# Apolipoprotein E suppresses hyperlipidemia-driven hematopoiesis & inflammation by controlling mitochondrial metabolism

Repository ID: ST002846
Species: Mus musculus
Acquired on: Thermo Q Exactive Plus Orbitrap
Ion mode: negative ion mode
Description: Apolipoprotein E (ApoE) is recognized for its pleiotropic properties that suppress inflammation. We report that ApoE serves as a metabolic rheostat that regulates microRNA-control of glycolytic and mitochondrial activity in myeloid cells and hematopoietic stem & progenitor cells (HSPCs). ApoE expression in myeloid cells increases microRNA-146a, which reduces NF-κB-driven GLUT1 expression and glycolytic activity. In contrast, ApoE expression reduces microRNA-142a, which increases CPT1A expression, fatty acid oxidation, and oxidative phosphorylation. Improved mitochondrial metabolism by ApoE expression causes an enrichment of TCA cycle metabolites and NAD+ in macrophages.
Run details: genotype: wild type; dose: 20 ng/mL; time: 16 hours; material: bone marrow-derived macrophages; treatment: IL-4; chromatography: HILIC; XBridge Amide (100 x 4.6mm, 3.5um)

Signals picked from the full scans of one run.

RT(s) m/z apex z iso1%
464 693.3407 9.4e4 - -
464 407.9897 8.8e4 - -
464 461.9911 8.8e4 - -
464 62.9853 8.6e4 - -
464 358.9804 8.3e4 - -
464 838.6807 8.1e4 - -
464 408.9883 7.9e4 - -
464 836.5165 7.9e4 2 100
464 551.3277 7.6e4 - -
464 444.6555 6.7e4 - -
464 437.4866 6.7e4 - -
464 411.9841 6.5e4 - -
464 516.6585 6.3e4 3 63
464 730.0065 5.9e4 - -
464 785.6751 5.9e4 - -
464 552.6596 5.7e4 - -
464 553.3247 5.7e4 - -
464 660.6650 5.4e4 - -
464 838.5148 5.0e4 - -
464 641.6659 4.9e4 - -
464 550.6616 4.7e4 - -
466 74.9404 9.6e5 - -
466 133.0523 3.0e5 - -
466 128.0395 2.8e5 - -
466 133.0143 2.8e5 - -
466 123.9495 2.1e5 - -
466 108.9199 1.6e5 - -
466 838.0149 1.4e5 - -
466 496.9941 9.9e4 - -
466 61.9379 8.0e4 - -
466 697.3348 7.7e4 - -
466 97.9650 7.7e4 - -
466 490.4899 7.2e4 - -
466 127.9436 6.8e4 - -
466 551.9936 6.8e4 - -
466 332.4787 6.4e4 - -
466 692.6749 6.0e4 - -
466 159.8870 5.5e4 - -
468 166.0093 8.3e5 - -
468 128.0404 4.1e5 - -
468 63.9926 1.7e5 - -
468 127.9963 1.4e5 - -
468 464.9868 1.3e5 1 40
468 132.0385 9.1e4 - -
468 128.0508 8.3e4 - -
468 658.6680 7.4e4 - -
468 381.4879 6.2e4 - -
469 145.0621 5.9e5 - -
469 124.9916 3.4e5 - -
469 234.9311 2.8e5 - -
469 127.9817 1.6e5 - -
469 258.9756 1.1e5 - -
469 356.9164 9.7e4 - -
469 128.0189 9.3e4 - -
471 243.0876 1.3e6 - -
471 174.9646 1.3e6 - -
471 252.9418 1.3e6 - -
471 136.8633 1.1e6 - -
471 198.9546 9.7e5 - -
471 215.0676 7.9e5 - -
471 274.1087 7.9e5 - -
471 330.9195 6.6e5 1 19
471 177.0772 5.8e5 - -
471 254.9388 5.5e5 - -
471 112.9857 5.2e5 - -
471 164.0356 4.9e5 - -
471 176.9616 4.4e5 - -
471 173.0458 4.2e5 - -
471 312.9086 4.0e5 - -
471 251.9455 3.3e5 - -
471 209.9344 3.2e5 - -
471 197.9582 2.9e5 - -
471 172.9583 2.7e5 - -
471 219.0878 2.5e5 - -
471 167.9895 2.5e5 - -
471 253.9420 2.5e5 - -
471 175.0979 2.4e5 - -
471 259.1553 2.2e5 - -
471 369.0689 2.2e5 - -
471 171.0778 1.9e5 - -
471 138.8604 1.6e5 - -
471 329.9230 1.6e5 - -
471 207.0664 1.5e5 - -
471 333.0918 1.4e5 - -
471 227.1293 1.4e5 - -
471 229.1447 1.4e5 - -
471 311.9127 1.2e5 - -
471 314.9059 1.2e5 - -
471 95.9907 1.1e5 - -
473 215.0928 1.3e6 - -
473 270.9757 1.3e6 - -
473 210.9319 1.3e6 - -
473 201.1135 1.3e6 - -
473 185.0824 1.2e6 - -
473 187.0978 1.2e6 - -
473 192.9984 1.2e6 - -
473 211.0090 1.1e6 - -
473 288.9864 1.1e6 - -
473 158.0825 1.1e6 1 9
473 223.0612 1.1e6 - -
473 115.0766 1.0e6 - -
473 157.0509 1.0e6 - -
473 175.0615 9.7e5 - -
473 161.0458 9.3e5 - -
473 322.0777 8.4e5 - -
473 189.0771 8.2e5 - -
473 201.0580 7.1e5 - -
473 114.0245 7.0e5 - -
473 144.8699 6.9e5 - -
473 187.0611 6.9e5 - -
473 257.1399 6.3e5 - -
473 211.0285 6.2e5 - -
473 146.8669 6.1e5 - -
473 161.0822 5.7e5 - -
473 190.0724 5.6e5 - -
473 234.0489 5.5e5 - -
473 225.0441 5.5e5 - -
473 276.9782 5.5e5 - -
473 171.0667 5.2e5 - -
473 245.1033 5.0e5 - -
473 314.9828 4.8e5 - -
473 129.0923 4.7e5 - -
473 89.0469 4.7e5 - -
473 177.0408 4.5e5 - -
473 129.0195 4.3e5 - -
473 203.0928 4.3e5 - -
473 102.0197 4.2e5 - -
473 235.0614 4.1e5 - -
473 259.1189 3.9e5 - -
473 392.9603 3.9e5 - -
473 243.1240 3.8e5 - -
473 229.1084 3.8e5 - -
473 251.1059 3.7e5 - -
473 269.9794 3.6e5 - -
473 231.0876 3.5e5 - -
473 217.0721 3.5e5 - -
473 235.0395 3.5e5 - -
473 273.1345 3.4e5 - -
473 249.0788 3.3e5 - -
473 149.0458 3.3e5 - -
473 128.0316 3.3e5 - -
473 166.0642 3.2e5 - -
473 185.0459 3.1e5 - -
473 191.0928 3.1e5 - -
473 271.1552 3.0e5 - -
473 257.1033 2.9e5 - -
473 185.0227 2.9e5 - -
473 173.9682 2.8e5 - -
473 169.0622 2.7e5 - -
473 99.0451 2.6e5 - -
473 243.0626 2.6e5 - -
473 287.9899 2.5e5 - -
473 133.0316 2.5e5 - -
473 267.0547 2.5e5 - -
473 175.0421 2.5e5 - -
473 321.0816 2.4e5 - -
473 213.1136 2.3e5 - -
473 148.8639 2.2e5 - -
473 271.1188 2.2e5 - -
473 172.0983 2.2e5 - -
473 278.9751 2.2e5 - -
473 227.0927 2.1e5 - -
473 119.9471 2.1e5 - -
473 245.1397 2.1e5 - -
473 231.1240 2.0e5 - -
473 101.0608 2.0e5 - -
473 289.0934 2.0e5 - -
473 221.0458 2.0e5 - -
473 255.1240 1.8e5 - -
473 313.9864 1.8e5 - -
473 217.1084 1.8e5 - -
473 137.0246 1.8e5 - -
473 213.0771 1.7e5 - -
473 189.1135 1.7e5 - -
473 273.1711 1.6e5 - -
473 128.0894 1.6e5 - -
473 241.1086 1.6e5 - -
473 99.9258 1.5e5 - -
473 319.2415 1.5e5 - -
473 152.0121 1.4e5 - -
473 229.1347 1.4e5 - -
473 236.0088 1.3e5 - -
473 128.0745 1.3e5 - -
473 103.0037 1.3e5 - -
473 275.9818 1.2e5 - -
473 168.0614 1.2e5 - -
473 250.8799 1.2e5 - -
473 155.9115 1.2e5 - -
473 291.2098 1.1e5 - -
473 128.0425 1.1e5 - -
473 195.0432 1.1e5 - -
474 166.8358 8.1e5 - -
474 201.0772 7.7e5 - -
474 168.9145 6.6e5 - -
474 152.9368 6.1e5 - -
474 96.9221 5.6e5 - -
474 351.1027 5.5e5 - -
474 137.8920 5.4e5 - -
474 154.9340 5.1e5 - -
474 112.8960 5.0e5 - -
